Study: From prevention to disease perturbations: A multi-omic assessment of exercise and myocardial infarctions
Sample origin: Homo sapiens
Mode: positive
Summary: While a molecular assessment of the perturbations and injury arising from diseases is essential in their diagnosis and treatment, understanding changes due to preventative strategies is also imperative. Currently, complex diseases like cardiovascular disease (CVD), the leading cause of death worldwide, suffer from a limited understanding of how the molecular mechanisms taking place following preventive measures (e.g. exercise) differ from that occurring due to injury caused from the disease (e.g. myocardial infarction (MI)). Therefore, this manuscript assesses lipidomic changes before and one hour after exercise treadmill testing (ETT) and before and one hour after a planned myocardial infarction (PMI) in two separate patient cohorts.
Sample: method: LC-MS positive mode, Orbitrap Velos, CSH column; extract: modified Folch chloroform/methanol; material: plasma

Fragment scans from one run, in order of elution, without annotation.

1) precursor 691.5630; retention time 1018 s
184.054, 100; 184.999, 21; 672.505, 13; 673.509, 4

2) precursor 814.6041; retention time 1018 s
146.982, 34; 184.073, 11; 513.240, 4; 609.487, 18; 631.469, 100; 755.461, 15; 814.598, 6

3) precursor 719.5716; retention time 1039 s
184.076, 100; 595.513, 21; 701.616, 19

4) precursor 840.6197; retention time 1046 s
502.323, 13; 657.428, 9; 780.686, 9; 781.538, 23; 782.613, 100; 804.668, 8; 805.627, 6

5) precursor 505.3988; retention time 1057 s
267.254, 11; 269.223, 8; 272.884, 6; 431.124, 11; 445.468, 27; 446.269, 9; 447.213, 9; 469.487, 11; 487.410, 100; 488.355, 10; 496.735, 87; 497.417, 43; 499.002, 6; 500.114, 6

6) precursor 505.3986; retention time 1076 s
174.215, 10; 355.202, 10; 393.300, 23; 433.482, 11; 445.369, 23; 446.525, 15; 449.406, 13; 451.473, 46; 469.408, 19; 486.501, 14; 487.458, 100; 488.408, 17; 496.828, 100; 497.488, 31

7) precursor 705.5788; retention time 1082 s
184.089, 100; 185.006, 19; 686.527, 13; 687.539, 3

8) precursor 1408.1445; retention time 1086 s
686.618, 3; 703.718, 90; 704.563, 100; 705.461, 21; 717.613, 3; 718.629, 4; 886.698, 53; 887.636, 72; 888.575, 19

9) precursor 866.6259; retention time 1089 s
626.625, 5; 807.584, 19; 808.598, 100; 828.549, 6; 848.639, 12; 849.671, 5; 866.618, 3

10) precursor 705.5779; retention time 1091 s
184.071, 100; 185.033, 19; 686.566, 13

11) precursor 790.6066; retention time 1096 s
184.040, 100; 524.375, 4; 526.368, 7; 610.695, 8; 649.708, 13; 731.585, 7; 732.620, 31; 754.685, 3

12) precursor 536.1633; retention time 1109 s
147.066, 23; 149.045, 38; 221.084, 13; 223.064, 8; 225.043, 4; 281.051, 100; 299.062, 44; 326.966, 19; 341.018, 16; 344.976, 14; 359.028, 6; 415.037, 29

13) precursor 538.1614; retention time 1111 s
147.065, 35; 149.045, 61; 151.041, 16; 221.084, 14; 281.051, 89; 282.051, 44; 283.048, 100; 299.062, 38; 300.061, 19; 301.059, 41; 328.963, 20; 343.015, 21; 346.974, 16; 417.034, 77

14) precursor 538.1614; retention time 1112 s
281.063, 9; 282.066, 6; 283.076, 11; 504.153, 7; 505.112, 42; 520.393, 22; 521.158, 100

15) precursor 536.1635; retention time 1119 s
147.066, 22; 149.045, 38; 221.084, 13; 223.064, 9; 225.043, 3; 281.051, 100; 299.062, 44; 326.966, 17; 341.017, 15; 344.976, 13; 359.029, 7; 415.037, 37

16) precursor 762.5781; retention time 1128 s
125.000, 4; 184.073, 100; 185.077, 41; 186.077, 37; 187.081, 7

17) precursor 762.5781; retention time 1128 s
184.050, 100; 185.029, 44; 186.030, 38; 187.021, 6

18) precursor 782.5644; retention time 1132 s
184.057, 92; 526.306, 3; 598.495, 7; 599.528, 13; 722.574, 31; 723.547, 100

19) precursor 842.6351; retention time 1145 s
125.000, 3; 146.982, 39; 184.073, 88; 513.237, 4; 637.518, 21; 659.500, 100; 783.496, 12

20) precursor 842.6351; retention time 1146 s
659.524, 11; 783.493, 100; 784.601, 19

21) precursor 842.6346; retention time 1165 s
184.067, 4; 782.677, 12; 783.598, 19; 784.674, 100

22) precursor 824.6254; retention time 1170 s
146.058, 3; 184.073, 100; 185.078, 12; 186.080, 4; 198.089, 13; 207.196, 4; 462.335, 3

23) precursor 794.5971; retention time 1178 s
184.021, 100; 184.978, 17; 185.996, 3; 526.317, 4; 527.283, 7; 611.475, 7; 735.461, 36

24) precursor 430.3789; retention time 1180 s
164.083, 18; 165.091, 28; 205.122, 6; 387.326, 1; 430.380, 100

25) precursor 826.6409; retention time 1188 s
184.092, 25; 462.439, 6; 464.420, 8; 627.634, 6; 643.516, 6; 765.530, 4; 767.417, 100; 768.615, 41; 790.562, 8; 791.578, 9; 794.506, 5; 796.871, 19; 808.807, 6; 826.637, 27

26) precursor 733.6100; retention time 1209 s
184.020, 100; 185.025, 17; 714.585, 15; 715.618, 5

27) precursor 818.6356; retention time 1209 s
184.051, 21; 689.679, 3; 758.631, 5; 759.606, 23; 760.600, 100

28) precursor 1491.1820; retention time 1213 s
731.688, 55; 732.681, 3; 745.690, 3; 760.667, 84; 761.570, 6; 774.682, 9; 943.720, 100; 944.722, 6

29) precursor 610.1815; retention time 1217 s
147.066, 8; 149.045, 15; 221.084, 39; 239.095, 8; 266.999, 21; 281.051, 27; 285.010, 23; 299.062, 12; 326.966, 4; 344.977, 4; 355.070, 100; 400.985, 20; 415.037, 10; 418.995, 4

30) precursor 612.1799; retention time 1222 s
149.045, 18; 221.084, 38; 223.081, 15; 266.999, 14; 268.996, 11; 281.051, 20; 283.048, 16; 285.010, 15; 287.007, 12; 355.070, 61; 356.070, 37; 357.067, 100; 402.982, 20; 417.035, 13
